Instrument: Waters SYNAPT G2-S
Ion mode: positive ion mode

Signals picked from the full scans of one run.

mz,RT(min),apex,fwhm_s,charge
352.198,10.70,5.4e2,27,-
395.210,10.70,4.6e2,23,-
107.079,10.70,4.1e2,61,-
353.218,10.70,3.5e2,25,-
105.063,10.70,3.3e2,53,-
172.164,10.70,2.7e2,13,-
502.255,10.70,2.2e2,11,-
319.228,10.70,2.0e2,17,-
115.048,10.70,1.7e2,17,-
303.120,10.73,7.1e2,6,-
121.095,10.73,5.2e2,38,-
315.273,10.73,4.6e2,33,-
395.226,10.73,4.4e2,19,-
131.080,10.73,4.0e2,32,-
253.177,10.73,3.5e2,12,-
415.136,10.73,3.1e2,30,-
118.080,10.73,2.4e2,29,-
251.162,10.75,4.6e2,19,-
153.122,10.75,4.2e2,17,-
233.150,10.75,4.1e2,35,-
357.151,10.75,3.9e2,37,-
284.296,10.75,3.8e2,17,-
231.136,10.75,3.7e2,27,-
127.973,10.75,3.4e2,23,-
183.096,10.75,3.2e2,29,-
171.113,10.77,4.3e2,38,-
323.225,10.77,2.9e2,45,-
361.317,10.77,2.8e2,28,-
491.299,10.77,2.5e2,29,-
213.182,10.83,6.0e2,11,-
293.173,10.83,5.2e2,29,-
354.197,10.83,4.6e2,46,-
90.500,10.83,4.6e2,25,-
143.975,10.83,3.9e2,76,-
116.967,10.83,3.5e2,23,-
133.969,10.83,3.3e2,10,-
153.085,10.83,2.9e2,34,-
123.074,10.83,2.3e2,20,-
101.053,10.83,2.0e2,10,-
257.098,10.84,6.8e2,12,-
254.082,10.84,6.8e2,10,-
236.165,10.84,6.1e2,14,-
219.173,10.84,5.9e2,15,-
78.992,10.84,5.3e2,45,-
263.162,10.84,4.4e2,36,-
349.142,10.84,4.2e2,29,-
207.171,10.84,4.2e2,15,-
277.180,10.84,3.9e2,27,-
165.122,10.84,3.6e2,28,-
354.288,10.84,3.3e2,7,-
173.150,10.84,3.0e2,17,-
333.208,10.84,2.4e2,20,-
347.304,10.86,5.7e2,25,-
309.205,10.86,3.7e2,26,-
113.053,10.86,2.5e2,15,-
157.095,10.86,2.0e2,14,-
133.080,10.89,6.6e2,7,-
198.181,10.89,5.4e2,16,-
195.117,10.89,3.4e2,32,-
279.194,10.89,3.4e2,32,-
436.355,10.92,5.0e2,11,-
122.958,10.92,4.8e2,57,-
243.882,10.92,4.2e2,18,-
221.149,10.92,3.6e2,11,-
187.144,10.92,3.5e2,16,-
395.170,10.92,3.3e2,15,-
77.031,10.92,2.3e2,32,-
358.301,10.94,6.3e2,14,-
149.126,10.94,4.9e2,31,-
347.300,10.94,4.8e2,23,-
309.149,10.94,4.5e2,16,-
827.327,10.97,6.1e2,8,-
195.097,10.97,5.5e2,15,-
311.186,10.97,4.6e2,32,-
371.231,10.97,4.1e2,11,-
177.108,10.97,4.0e2,17,-
489.219,10.97,3.7e2,13,-
125.090,10.97,3.5e2,22,-
381.266,11.00,6.9e2,8,-
351.216,11.00,3.6e2,21,-
225.108,11.00,3.6e2,20,-
109.963,11.00,3.1e2,10,-
284.294,11.00,2.3e2,14,-
363.315,11.06,5.4e2,15,-
170.091,11.06,4.0e2,20,-
132.049,11.06,1.8e2,14,-
645.210,11.09,6.6e2,12,-
365.197,11.09,6.2e2,15,-
184.880,11.09,4.7e2,21,-
117.954,11.09,4.5e2,35,-
185.113,11.09,4.3e2,17,-
131.080,11.09,3.4e2,19,-
213.886,11.09,2.9e2,45,-
209.150,11.11,5.9e2,18,-
237.143,11.11,4.5e2,19,-
387.278,11.14,6.7e2,7,-
257.152,11.14,6.3e2,18,-
223.109,11.14,5.9e2,10,-
259.167,11.14,5.1e2,23,-
365.210,11.14,5.1e2,41,-
706.334,11.14,4.5e2,9,-
413.225,11.14,4.1e2,28,-
237.074,11.14,3.0e2,20,-
271.169,11.17,7.1e2,14,-
261.184,11.17,6.4e2,9,-
250.179,11.17,6.3e2,41,-
295.225,11.17,5.5e2,23,-
113.053,11.17,4.9e2,23,-
729.340,11.17,4.4e2,13,-
265.177,11.17,3.6e2,16,-
181.118,11.17,3.5e2,21,-
81.063,11.17,3.5e2,17,-
335.223,11.17,3.5e2,19,-
392.163,11.17,3.4e2,24,-
232.888,11.17,3.4e2,27,-
189.124,11.17,3.1e2,21,-
92.960,11.17,3.0e2,56,-
176.114,11.17,2.8e2,43,-
245.077,11.17,2.5e2,25,-
414.150,11.17,2.3e2,15,-
191.101,11.17,1.8e2,14,-
140.989,11.20,6.2e2,35,-
733.576,11.20,3.9e2,9,-
279.192,11.20,3.8e2,24,-
429.251,11.20,3.8e2,23,-
159.111,11.20,3.6e2,9,-
301.140,11.20,2.9e2,22,-
441.301,11.20,1.9e2,13,-
161.127,11.26,3.3e2,21,-
275.162,11.26,3.1e2,55,-
135.075,11.26,3.0e2,25,-
166.093,11.26,2.7e2,20,-
264.081,11.29,4.9e2,33,-
395.173,11.29,4.4e2,20,-
171.134,11.29,3.9e2,28,-
179.029,11.29,3.2e2,17,-
183.108,11.29,2.1e2,26,-
119.079,11.32,3.7e2,60,-
415.140,11.32,3.2e2,8,-
145.096,11.32,2.7e2,28,-
177.159,11.35,5.3e2,6,-
1053.449,11.35,4.7e2,13,-
195.170,11.35,2.9e2,7,-
449.273,11.35,2.7e2,11,-
265.157,11.35,2.5e2,14,-
265.252,11.38,6.2e2,53,-
133.095,11.38,5.2e2,13,-
251.199,11.38,5.0e2,52,-
88.995,11.38,4.0e2,80,-
881.396,11.38,3.4e2,11,-
291.191,11.38,3.2e2,23,-
561.271,11.38,3.1e2,17,-
247.167,11.38,2.5e2,33,-
630.464,11.40,6.1e2,11,-
199.128,11.40,5.3e2,12,-
428.378,11.40,4.8e2,11,-
219.206,11.40,2.5e2,10,-
542.405,11.42,7.0e2,9,-
427.287,11.42,7.0e2,16,-
378.096,11.42,5.9e2,27,-
223.166,11.42,5.4e2,22,-
339.183,11.42,4.5e2,8,-
391.347,11.42,4.2e2,17,-
365.206,11.42,3.5e2,13,-
380.228,11.42,3.4e2,27,-
337.184,11.42,3.2e2,18,-
109.963,11.42,2.8e2,16,-
227.124,11.42,2.7e2,15,-
169.083,11.42,2.4e2,21,-
504.293,11.47,5.0e2,12,-
373.186,11.47,4.0e2,14,-
341.269,11.47,4.0e2,10,-
385.350,11.47,3.8e2,12,-
279.231,11.47,3.7e2,18,-
476.181,11.47,2.7e2,13,-
576.317,11.47,2.2e2,18,-
269.151,11.47,2.1e2,10,-
481.232,11.51,6.7e2,10,-
181.154,11.51,4.3e2,42,-
285.184,11.51,3.8e2,18,-
221.188,11.51,2.7e2,38,-
490.223,11.51,2.3e2,23,-
261.182,11.51,2.3e2,16,-
358.172,11.53,7.2e2,8,-
163.143,11.53,5.1e2,29,-
284.268,11.53,3.9e2,5,-
187.144,11.53,3.3e2,13,-
275.164,11.53,2.7e2,15,-
790.620,11.55,7.0e2,5,-
329.211,11.55,6.8e2,18,-
237.219,11.55,4.2e2,18,-
158.091,11.55,4.0e2,93,-
193.155,11.55,3.8e2,37,-
281.102,11.55,3.6e2,48,-
542.456,11.57,6.2e2,13,-
406.133,11.57,4.6e2,15,-
440.367,11.57,4.4e2,14,-
523.208,11.57,4.2e2,9,-
281.210,11.57,3.2e2,7,-
307.225,11.57,3.0e2,19,-
